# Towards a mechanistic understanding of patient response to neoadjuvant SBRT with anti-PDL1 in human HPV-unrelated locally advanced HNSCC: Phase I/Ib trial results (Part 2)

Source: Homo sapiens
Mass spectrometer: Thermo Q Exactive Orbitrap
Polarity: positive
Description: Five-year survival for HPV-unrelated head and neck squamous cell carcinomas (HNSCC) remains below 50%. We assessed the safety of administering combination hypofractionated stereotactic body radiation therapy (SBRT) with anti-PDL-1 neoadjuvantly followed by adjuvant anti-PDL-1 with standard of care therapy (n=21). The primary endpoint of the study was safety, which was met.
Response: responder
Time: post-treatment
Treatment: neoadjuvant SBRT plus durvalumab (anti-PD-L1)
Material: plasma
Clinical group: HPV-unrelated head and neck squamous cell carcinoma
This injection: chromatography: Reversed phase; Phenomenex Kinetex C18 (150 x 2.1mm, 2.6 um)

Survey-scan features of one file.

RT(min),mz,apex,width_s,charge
0.64,530.848,2.8e6,2,1
0.64,326.886,2.5e6,2,-
0.64,786.824,2.4e6,2,-
0.64,598.835,2.3e6,2,1
0.64,666.823,2.1e6,2,-
0.64,734.810,1.9e6,2,1
0.64,770.850,1.8e6,1,1
0.64,802.798,1.4e6,1,1
0.64,870.785,1.2e6,1,-
0.64,478.834,1.0e6,1,-
0.64,410.847,8.7e5,1,-
0.64,682.798,7.5e5,1,-
0.64,938.773,7.0e5,1,-
0.64,546.822,6.9e5,1,-
0.64,614.811,6.9e5,2,-
0.64,692.831,6.9e5,1,1
0.64,750.786,6.7e5,2,-
0.64,301.141,6.4e5,4,1
0.64,818.773,5.9e5,1,-
0.64,760.819,5.4e5,1,-
0.64,342.860,4.9e5,1,-
0.64,90.977,4.4e7,2,1
0.64,122.924,9.4e6,2,-
0.64,106.950,7.5e6,2,-
0.64,190.912,2.2e6,2,-
0.64,436.858,2.2e6,1,-
0.64,274.873,1.9e6,2,-
0.64,420.884,1.9e6,1,-
0.64,124.923,1.3e6,2,-
0.64,708.807,7.8e5,1,-
0.64,624.845,7.0e5,1,-
0.64,776.794,6.0e5,1,-
0.64,108.949,5.2e5,2,-
0.64,132.003,4.8e5,2,-
0.65,216.923,1.4e7,1,-
0.65,232.896,1.3e7,1,-
0.65,234.894,4.9e6,1,-
0.65,248.870,4.7e6,1,-
0.65,218.920,4.7e6,1,-
0.65,368.871,3.0e6,1,-
0.65,352.897,2.5e6,1,-
0.66,104.107,3.3e7,1,1
0.66,80.948,1.5e7,2,-
0.66,96.922,1.2e7,2,-
0.66,112.896,6.5e6,1,-
0.66,191.040,5.6e6,2,1
0.66,82.945,5.5e6,2,-
0.66,98.919,3.7e6,2,-
0.66,206.894,2.4e6,1,-
0.66,222.868,2.3e6,1,-
0.66,114.893,2.2e6,1,-
0.66,224.865,1.6e6,1,-
0.66,208.891,1.6e6,1,-
0.66,225.034,1.4e6,1,-
0.66,134.019,9.3e5,1,-
0.66,150.014,6.1e5,2,-
0.66,162.112,2.3e8,1,1
0.66,147.076,1.3e7,2,1
0.66,219.026,1.2e7,2,1
0.66,90.055,1.2e7,1,1
0.66,130.050,8.4e6,3,1
0.66,169.058,4.4e6,2,1
0.66,120.065,4.1e6,2,1
0.66,138.906,2.3e6,1,-
0.66,207.014,2.2e6,2,-
0.66,196.865,1.8e6,1,-
0.66,198.862,1.7e6,1,-
0.66,212.839,1.6e6,1,-
0.66,214.836,1.6e6,1,-
0.66,164.029,1.5e6,1,-
0.66,140.903,1.4e6,1,-
0.66,185.032,1.1e6,2,-
0.66,192.024,1.0e6,2,-
0.66,176.103,1.0e6,2,-
0.66,84.044,8.1e5,5,-
0.66,164.930,8.1e5,3,-
0.66,102.055,8.0e5,1,-
0.66,198.085,8.0e5,2,-
0.66,154.880,7.5e5,1,-
0.66,163.110,7.2e5,1,-
0.66,180.904,7.0e5,2,-
0.66,170.854,6.9e5,1,-
0.66,214.006,6.4e5,1,-
0.66,106.050,6.3e5,2,-
0.66,180.003,6.2e5,1,-
0.66,156.877,5.4e5,1,-
0.66,172.851,5.3e5,2,-
0.66,151.048,5.1e5,2,-
0.66,118.061,4.4e5,1,-
0.67,203.052,4.8e7,2,1
0.67,114.066,2.3e7,1,1
0.67,76.076,1.2e7,1,-
0.67,383.115,5.1e6,1,-
0.67,148.060,3.6e6,2,1
0.67,193.155,3.5e6,1,-
0.67,261.011,3.0e6,1,-
0.67,318.969,2.5e6,1,-
0.67,146.081,2.4e6,2,-
0.67,244.079,2.1e6,1,-
0.67,94.065,2.0e6,1,-
0.67,136.048,1.8e6,1,-
0.67,320.966,1.7e6,1,-
0.67,334.943,1.0e6,1,-
0.67,152.022,9.9e5,1,-
0.67,263.007,8.8e5,1,-
0.67,142.948,6.7e5,2,-
0.67,276.985,6.1e5,1,-
0.67,323.011,5.1e5,1,-
0.67,132.077,2.1e7,2,1
0.67,146.117,5.6e6,2,1
0.67,129.066,4.5e6,2,1
0.67,359.043,3.4e6,2,1
0.67,80.049,3.1e6,2,1
0.67,74.096,1.9e6,2,-
0.67,198.097,1.1e6,1,-
0.67,417.001,1.1e6,1,-
0.67,432.976,9.2e5,1,-
0.67,539.106,7.8e5,1,-
0.67,122.027,7.5e5,2,-
0.67,517.124,7.0e5,1,-
0.67,390.990,5.4e5,1,-
0.68,337.061,1.3e7,4,1
0.68,138.055,6.9e6,2,1
0.68,353.035,6.4e6,4,1
0.68,375.017,2.4e6,1,-
0.68,239.063,2.0e6,2,1
0.68,667.107,1.6e6,1,1
0.68,673.115,9.2e5,1,-
0.68,369.009,5.4e5,3,-
0.68,255.037,5.1e5,2,-
0.68,261.045,5.0e5,1,-
0.68,257.073,4.7e5,3,-
0.68,293.097,5.8e8,2,1
0.68,315.079,2.5e8,2,1
0.68,116.070,7.7e7,2,1
0.68,331.053,4.9e7,2,1
0.68,217.082,9.6e6,2,1
0.68,629.152,7.9e6,2,1
0.68,70.065,4.6e6,2,1
0.68,645.126,3.6e6,2,1
0.68,205.118,3.6e6,2,-
0.68,607.169,3.4e6,2,1
0.68,585.187,2.2e6,2,1
0.68,102.055,1.9e6,2,-
0.68,651.133,1.9e6,1,1
0.68,121.072,1.0e6,1,-
0.68,102.066,1.0e6,2,-
0.68,623.142,6.0e5,2,-
0.68,899.260,5.0e5,1,-
0.68,88.039,4.9e5,8,-
0.68,176.128,4.8e5,2,-
0.69,118.086,1.1e8,2,1
0.69,204.123,8.3e7,1,1
0.69,132.102,8.0e7,2,1
0.69,72.081,2.7e7,2,1
0.69,86.096,2.3e7,2,1
0.69,144.102,1.7e7,2,1
0.69,169.035,1.6e7,2,1
0.69,182.081,1.4e7,2,1
0.69,160.133,1.2e7,1,1
0.69,249.108,1.1e7,2,1
0.69,160.060,8.4e6,2,1
0.69,144.982,7.0e6,1,1
0.69,130.086,6.5e6,2,1
0.69,218.138,5.1e6,1,1
0.69,229.154,5.0e6,2,1
0.69,150.058,4.8e6,2,1
0.69,136.076,4.1e6,2,1
0.69,235.092,4.1e6,18,1
0.69,165.055,3.3e6,1,1
0.69,137.046,2.8e6,2,-
0.69,232.154,2.5e6,2,-
0.69,186.112,2.2e6,2,-
0.69,102.128,2.1e6,1,-
0.69,98.984,1.7e6,6,-
0.69,263.123,1.6e6,2,-
0.69,202.118,1.4e6,2,-
0.69,148.097,1.3e6,2,-
0.69,133.032,1.3e6,2,-
0.69,175.108,1.2e6,2,-
0.69,188.128,1.1e6,1,-
0.69,229.118,1.1e6,2,1
0.69,123.044,9.6e5,1,-
0.69,241.154,8.5e5,2,-
0.69,121.966,8.1e5,1,-
0.69,172.133,7.8e5,2,-
0.69,147.044,7.6e5,1,-
0.69,307.112,7.6e5,2,-
0.69,158.117,6.9e5,2,-
0.69,153.066,6.6e5,2,-
0.69,209.092,6.6e5,2,-
0.69,505.089,6.1e5,2,-
0.69,85.028,6.0e5,2,-
0.69,290.159,5.5e5,2,-
0.69,194.117,5.4e5,1,-
0.69,153.138,5.2e5,1,-
0.69,191.017,5.1e5,2,-
0.69,119.049,5.0e5,1,-
0.69,178.086,4.9e5,1,-
0.69,119.016,4.8e5,2,-
0.69,192.069,4.6e5,1,-
0.69,173.092,4.5e5,2,-
0.69,192.159,4.5e5,1,-
0.69,219.097,4.5e5,2,-
0.69,162.076,4.4e5,2,-
0.69,193.097,4.3e5,3,-
0.69,166.086,1.6e7,2,1
0.69,215.016,1.6e6,2,-
0.69,163.053,8.0e5,2,-
0.70,188.070,6.1e6,3,1
0.70,205.097,4.8e6,3,1
0.70,138.055,2.0e6,2,-
0.70,227.079,5.3e5,2,-
0.70,184.986,7.5e5,2,-
0.70,111.519,6.5e5,2,-
0.70,181.072,6.1e5,3,-
0.70,389.972,5.5e5,2,-
0.71,367.991,1.4e6,7,1
0.71,371.997,7.9e5,3,-
0.71,142.948,6.8e5,2,-
0.71,167.013,5.2e5,8,-
0.71,403.967,4.8e5,6,-
0.72,212.143,5.0e5,67,-
0.72,660.081,6.2e5,8,-
0.73,84.081,1.5e7,11,1
0.73,607.170,1.6e6,4,1
0.73,170.096,9.9e5,74,1
0.74,177.102,2.1e6,2,1
0.76,381.985,3.3e6,6,1
0.76,146.027,7.9e5,5,-
0.76,83.060,2.0e7,9,1
0.76,331.045,7.7e5,4,-
0.76,102.034,7.1e5,8,-
0.76,370.999,5.0e5,8,-
0.77,930.190,7.5e5,5,-
0.77,674.076,4.7e5,6,1
0.77,74.060,7.4e6,8,-
0.77,585.188,1.9e6,7,1
0.77,641.108,8.0e5,9,-
0.78,247.092,1.9e6,9,1
0.78,643.106,5.5e5,9,-
0.78,189.087,4.5e6,16,1
0.78,99.512,8.8e5,6,-
0.78,187.071,8.5e5,15,1
0.78,143.081,6.0e5,16,1
0.80,317.056,1.2e6,7,-
0.80,351.012,9.7e5,15,-
0.80,88.076,8.0e5,6,-
0.80,342.015,7.3e5,18,-
0.80,85.076,5.9e5,5,-
0.80,349.017,3.2e6,18,-
0.80,638.099,1.5e6,15,1
0.80,131.534,7.4e5,1,-
0.80,76.076,5.9e5,5,-
0.82,642.106,1.2e6,11,-
0.86,169.036,9.2e5,2,-
0.87,150.058,7.0e5,2,-
0.87,137.046,4.6e5,2,-
0.87,177.102,9.0e5,2,1
0.88,182.081,1.9e6,2,1
0.88,136.076,7.0e5,7,1
0.88,131.081,4.4e5,20,-
0.90,350.015,5.6e6,18,-
0.90,347.012,8.8e5,36,-
0.90,344.013,5.2e5,34,1
0.93,346.009,8.9e6,37,-
0.96,132.102,9.1e6,11,-
0.96,86.096,2.8e6,12,1
1.05,80.049,3.1e6,24,-
1.05,133.105,5.5e5,12,-
1.10,174.957,8.2e5,16,-
1.14,371.020,1.3e6,42,1
1.14,174.957,9.0e5,4,-
1.14,85.076,6.0e5,43,-
1.17,102.091,2.1e6,22,-
1.17,82.065,1.2e6,24,-
1.23,131.534,9.2e5,2,-
1.24,126.972,7.5e5,50,-
1.24,143.040,7.0e5,44,-
1.24,337.014,4.3e5,54,-
1.28,117.959,4.4e5,53,-
1.28,99.512,2.4e6,55,-
1.29,100.510,9.9e5,53,-
1.34,98.512,1.2e6,42,-
1.36,117.970,4.3e5,45,-
1.40,116.962,1.7e6,50,-
1.40,134.972,6.5e5,46,-
1.43,139.982,5.7e5,22,-
1.46,163.133,1.4e6,62,-
1.46,186.981,1.4e6,55,-
1.46,279.159,1.2e6,64,-
1.47,102.091,1.8e6,17,-
1.47,144.957,1.5e6,45,1
1.47,149.023,1.3e6,64,-
1.47,162.967,1.2e6,41,-
1.47,141.959,7.6e5,37,-
1.47,158.003,5.8e5,45,-
1.47,200.972,5.7e5,54,-
1.47,161.970,4.2e5,51,-
1.47,116.972,5.0e5,52,-
1.48,174.957,9.6e5,34,-
1.49,166.086,3.4e6,15,1
1.49,175.955,1.3e6,46,1
1.49,113.964,1.2e6,38,-
1.49,172.956,4.3e5,34,-
1.54,120.081,1.6e6,14,-
1.61,100.076,1.3e6,16,1
1.61,79.021,5.8e5,56,-
1.68,194.118,7.5e5,2,-
1.69,102.128,1.5e6,2,1
1.69,158.961,5.6e5,31,-
1.71,100.011,3.9e6,56,-
1.72,121.966,4.3e6,1,-
1.72,103.955,2.7e6,2,-
1.72,123.964,2.0e6,1,-
1.72,105.954,1.1e6,2,-
1.72,144.982,5.6e7,2,1
1.72,185.128,4.0e6,1,1
1.72,232.154,2.7e6,2,1
1.72,115.964,1.1e6,51,-
1.72,189.980,9.2e5,2,-
1.72,153.139,6.0e5,2,1
1.72,126.091,4.9e5,2,-
1.72,150.128,4.5e5,2,-
1.73,188.070,6.9e7,2,1
1.73,205.097,5.6e7,2,1
1.73,139.988,7.0e6,22,-
1.73,185.983,6.6e6,51,1
1.73,172.133,5.5e6,1,1
1.73,140.986,4.5e6,22,1
1.73,146.060,3.3e6,2,1
1.73,141.983,2.7e6,37,1
1.73,159.092,1.8e6,2,1
1.73,144.081,1.5e6,2,-
1.73,167.998,1.0e6,13,-
1.73,132.081,9.8e5,1,-
1.73,308.019,9.8e5,2,-
1.73,227.079,9.7e5,1,-
1.73,141.994,9.6e5,7,1
1.73,195.993,7.7e5,53,-
1.73,118.065,7.6e5,2,-
1.73,307.022,7.1e5,2,-
1.73,130.065,6.6e5,2,-
1.73,154.123,6.4e5,1,-
1.73,140.996,6.0e5,62,-
1.73,170.060,5.7e5,1,-
1.73,239.148,4.4e5,1,-
1.73,181.072,1.2e7,2,1
1.73,184.985,3.8e6,61,-
1.73,182.985,1.9e6,39,-
1.73,275.142,1.4e6,1,1
1.73,261.144,6.0e5,1,-
1.73,90.507,5.6e5,5,1
1.74,344.227,4.4e5,1,-
1.74,247.144,5.1e6,1,1
1.74,246.170,2.8e6,1,-
1.75,80.049,4.8e6,8,1
1.75,79.042,5.2e5,8,-
1.75,156.102,4.3e5,2,-
1.76,82.065,2.2e6,7,-
1.76,160.133,1.4e6,1,-
1.76,135.101,4.7e5,3,-
1.77,84.081,4.7e7,9,1
1.77,195.087,2.0e7,2,1
1.77,265.118,5.5e6,1,1
1.77,212.118,6.3e5,1,-
1.77,287.100,5.2e5,2,-
1.77,260.185,5.1e5,1,-
1.77,114.091,4.9e5,11,-
1.78,170.117,7.2e6,2,1
1.78,188.128,3.6e6,2,1
1.78,142.123,2.6e6,2,1
1.78,158.117,1.4e6,2,-
1.78,124.112,8.1e5,2,-
1.78,153.091,5.5e5,2,-
1.78,125.096,4.6e5,2,-
1.78,210.110,1.3e6,2,-
1.79,180.065,1.3e6,2,-
1.79,105.033,5.9e5,2,-
1.79,966.498,5.5e5,1,-
1.79,176.128,5.0e5,2,-
1.79,118.065,5.0e5,2,-
1.79,286.201,2.4e6,2,1
1.79,218.211,1.3e6,2,-
1.81,111.519,1.6e7,12,-
1.81,341.243,2.6e6,1,1
1.81,112.020,1.3e6,11,-
1.81,199.144,1.2e6,2,-
1.81,90.507,8.9e5,10,-
1.81,381.235,4.9e5,1,-
1.81,102.034,4.3e5,10,-
1.81,112.519,4.3e5,2,-
1.81,135.084,1.3e6,3,-
1.82,288.216,2.4e6,2,1
1.82,240.180,9.3e5,2,-
1.82,310.201,9.1e5,2,1
1.82,134.060,8.5e5,3,-
1.82,183.020,4.4e5,9,-
1.82,172.133,3.1e7,2,1
1.82,194.115,4.6e6,2,1
